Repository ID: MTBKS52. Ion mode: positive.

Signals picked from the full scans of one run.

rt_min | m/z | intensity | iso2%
0.08 | 258.891 | 1.4e1 | -
0.12 | 145.930 | 2.4e1 | -
0.12 | 143.958 | 2.2e1 | -
0.18 | 130.966 | 4.2e1 | -
0.23 | 145.933 | 2.7e1 | -
0.23 | 139.971 | 1.3e1 | -
0.28 | 114.970 | 1.4e1 | -
0.29 | 193.924 | 1.3e1 | -
0.30 | 135.948 | 1.6e1 | -
0.31 | 130.967 | 4.4e1 | -
0.31 | 128.952 | 4.3e1 | -
0.31 | 142.964 | 1.3e1 | -
0.34 | 117.935 | 2.6e1 | -
0.35 | 135.951 | 1.5e1 | -
0.35 | 112.958 | 1.4e1 | -
0.36 | 143.965 | 2.2e1 | -
0.43 | 117.938 | 2.7e1 | -
0.48 | 186.956 | 2.3e1 | -
0.49 | 143.957 | 1.8e1 | -
0.51 | 145.932 | 3.0e1 | -
0.52 | 128.955 | 3.4e1 | -
0.53 | 107.951 | 1.4e1 | -
0.56 | 135.946 | 1.6e1 | -
0.57 | 128.951 | 3.7e1 | -
0.60 | 117.937 | 2.3e1 | -
0.60 | 118.943 | 1.3e1 | -
0.63 | 113.963 | 3.8e1 | -
0.65 | 143.960 | 2.1e1 | -
0.69 | 129.143 | 1.7e1 | -
0.70 | 442.879 | 5.4e1 | -
0.70 | 146.168 | 4.3e1 | -
0.70 | 101.025 | 1.4e1 | -
0.71 | 615.857 | 5.9e1 | -
0.71 | 300.902 | 5.9e1 | -
0.71 | 528.877 | 5.7e1 | -
0.71 | 301.898 | 5.2e1 | -
0.71 | 482.850 | 5.0e1 | -
0.71 | 584.889 | 4.7e1 | -
0.71 | 497.913 | 4.6e1 | -
0.71 | 869.824 | 4.6e1 | -
0.71 | 754.862 | 4.5e1 | -
0.71 | 453.891 | 4.1e1 | -
0.71 | 123.041 | 4.1e1 | -
0.71 | 787.807 | 4.1e1 | -
0.71 | 243.017 | 3.6e1 | -
0.71 | 530.868 | 3.6e1 | -
0.71 | 583.893 | 3.5e1 | -
0.71 | 757.833 | 3.4e1 | -
0.71 | 152.040 | 3.4e1 | -
0.71 | 110.681 | 3.4e1 | -
0.71 | 265.932 | 3.1e1 | -
0.71 | 868.835 | 3.1e1 | -
0.71 | 585.887 | 3.1e1 | -
0.71 | 759.805 | 3.1e1 | -
0.71 | 130.019 | 3.0e1 | -
0.71 | 760.821 | 2.4e1 | -
0.71 | 476.782 | 2.4e1 | -
0.71 | 827.800 | 1.8e1 | -
0.72 | 611.886 | 6.0e1 | -
0.72 | 614.867 | 5.9e1 | -
0.72 | 100.025 | 5.7e1 | -
0.72 | 443.870 | 5.6e1 | -
0.72 | 285.895 | 5.3e1 | -
0.72 | 755.852 | 5.0e1 | -
0.72 | 117.948 | 4.9e1 | -
0.72 | 785.818 | 4.5e1 | -
0.72 | 115.991 | 4.1e1 | -
0.72 | 758.818 | 4.1e1 | -
0.72 | 105.005 | 3.5e1 | -
0.72 | 752.854 | 3.5e1 | -
0.72 | 484.851 | 3.5e1 | -
0.72 | 568.844 | 3.4e1 | -
0.72 | 110.318 | 3.1e1 | -
0.72 | 901.782 | 3.0e1 | -
0.72 | 789.773 | 3.0e1 | -
0.72 | 222.911 | 2.9e1 | -
0.72 | 928.772 | 2.6e1 | -
0.72 | 156.017 | 2.6e1 | -
0.72 | 840.831 | 2.2e1 | -
0.72 | 842.813 | 2.2e1 | -
0.72 | 153.037 | 2.2e1 | -
0.72 | 228.974 | 1.6e1 | -
0.72 | 987.770 | 1.5e1 | -
0.73 | 452.902 | 5.2e1 | -
0.73 | 529.874 | 3.9e1 | -
0.73 | 871.812 | 3.9e1 | -
0.73 | 567.846 | 3.8e1 | -
0.73 | 133.001 | 3.5e1 | -
0.73 | 272.948 | 3.3e1 | -
0.73 | 512.808 | 3.0e1 | -
0.73 | 668.794 | 2.1e1 | -
0.73 | 110.265 | 1.7e1 | -
0.73 | 710.790 | 1.6e1 | -
0.74 | 330.854 | 3.9e1 | -
0.74 | 105.003 | 3.6e1 | -
0.74 | 116.988 | 3.4e1 | -
0.74 | 145.943 | 2.5e1 | -
0.74 | 149.956 | 1.9e1 | -
0.79 | 920.536 | 5.8e1 | -
0.85 | 187.026 | 3.2e1 | -
0.85 | 149.063 | 5.7e1 | -
0.86 | 494.843 | 2.8e1 | -
0.88 | 118.088 | 4.7e1 | -
0.90 | 249.039 | 6.0e1 | -
0.92 | 304.152 | 2.4e1 | -
0.94 | 1227.373 | 5.9e1 | -
0.94 | 201.088 | 3.7e1 | -
0.94 | 432.174 | 3.5e1 | -
0.94 | 1054.320 | 2.9e1 | -
0.94 | 115.042 | 2.9e1 | -
0.95 | 396.037 | 5.9e1 | -
0.95 | 322.087 | 5.7e1 | -
0.95 | 381.549 | 5.4e1 | -
0.95 | 146.091 | 5.1e1 | -
0.95 | 837.130 | 4.9e1 | -
0.95 | 631.154 | 4.3e1 | -
0.95 | 1080.277 | 3.7e1 | -
0.95 | 354.105 | 3.6e1 | -
0.96 | 265.019 | 5.6e1 | -
0.96 | 744.107 | 3.0e1 | -
0.96 | 805.183 | 5.8e1 | -
0.96 | 275.991 | 5.2e1 | -
0.96 | 843.144 | 3.7e1 | -
0.96 | 799.145 | 3.4e1 | -
0.96 | 451.050 | 1.8e1 | -
0.97 | 264.024 | 4.9e1 | -
0.97 | 553.058 | 4.4e1 | -
0.97 | 275.995 | 3.5e1 | -
0.97 | 133.065 | 1.7e1 | -
0.98 | 185.012 | 4.4e1 | -
0.98 | 229.156 | 4.3e1 | -
0.98 | 499.117 | 3.9e1 | -
0.99 | 210.942 | 3.2e1 | -
0.99 | 875.080 | 1.8e1 | -
1.00 | 258.117 | 1.9e1 | -
1.00 | 629.937 | 1.2e1 | -
1.01 | 261.049 | 3.5e1 | -
1.01 | 531.073 | 2.7e1 | -
1.01 | 222.941 | 2.4e1 | -
1.01 | 383.276 | 1.5e1 | -
1.01 | 561.049 | 1.4e1 | -
1.02 | 490.178 | 3.9e1 | -
1.02 | 141.961 | 1.7e1 | -
1.02 | 533.059 | 1.6e1 | -
1.02 | 212.846 | 1.6e1 | -
1.02 | 361.936 | 1.5e1 | -
1.02 | 116.073 | 1.4e1 | -
1.03 | 145.048 | 1.7e1 | -
1.04 | 307.081 | 1.9e1 | -
1.05 | 396.037 | 4.3e1 | -
1.08 | 276.118 | 1.4e1 | -
1.08 | 286.927 | 1.3e1 | -
1.08 | 128.957 | 1.2e1 | -
1.10 | 157.012 | 3.6e1 | -
1.11 | 205.959 | 2.5e1 | -
1.11 | 185.017 | 1.9e1 | -
1.11 | 125.026 | 1.3e1 | -
1.12 | 321.965 | 3.2e1 | -
1.12 | 169.015 | 4.6e1 | -
1.12 | 322.968 | 3.2e1 | -
1.12 | 244.990 | 2.1e1 | -
1.12 | 113.022 | 1.8e1 | -
1.13 | 531.066 | 1.6e1 | -
1.13 | 231.968 | 1.6e1 | -
1.16 | 143.035 | 1.7e1 | -
1.16 | 264.026 | 1.7e1 | -
1.18 | 363.005 | 3.0e1 | -
1.18 | 365.109 | 5.2e1 | -
1.18 | 113.963 | 1.9e1 | -
1.19 | 325.045 | 3.4e1 | -
1.21 | 147.079 | 2.4e1 | -
1.22 | 396.035 | 2.5e1 | -
1.23 | 275.993 | 3.1e1 | -
1.23 | 113.965 | 2.5e1 | -
1.23 | 259.959 | 1.2e1 | -
1.24 | 307.074 | 1.4e1 | -
1.24 | 143.033 | 1.2e1 | -
1.25 | 189.041 | 1.8e1 | -
1.26 | 365.109 | 4.3e1 | -
1.26 | 157.017 | 2.3e1 | -
1.28 | 514.129 | 1.7e1 | -
1.29 | 264.026 | 1.3e1 | -
1.29 | 152.057 | 4.8e1 | -
1.29 | 101.022 | 1.6e1 | -
1.29 | 139.032 | 1.2e1 | -
1.30 | 460.204 | 2.7e1 | -
1.31 | 127.040 | 1.4e1 | -
1.32 | 161.092 | 5.9e1 | -
1.32 | 136.063 | 5.4e1 | -
1.32 | 115.042 | 1.7e1 | -
1.32 | 495.022 | 1.3e1 | -
1.33 | 124.039 | 3.0e1 | -
1.33 | 490.983 | 1.2e1 | -
1.35 | 128.953 | 2.1e1 | -
1.35 | 143.958 | 1.5e1 | -
1.37 | 158.959 | 2.3e1 | -
1.38 | 364.061 | 2.3e1 | -
1.38 | 130.052 | 1.7e1 | -
1.38 | 134.044 | 1.6e1 | -
1.40 | 230.994 | 4.5e1 | -
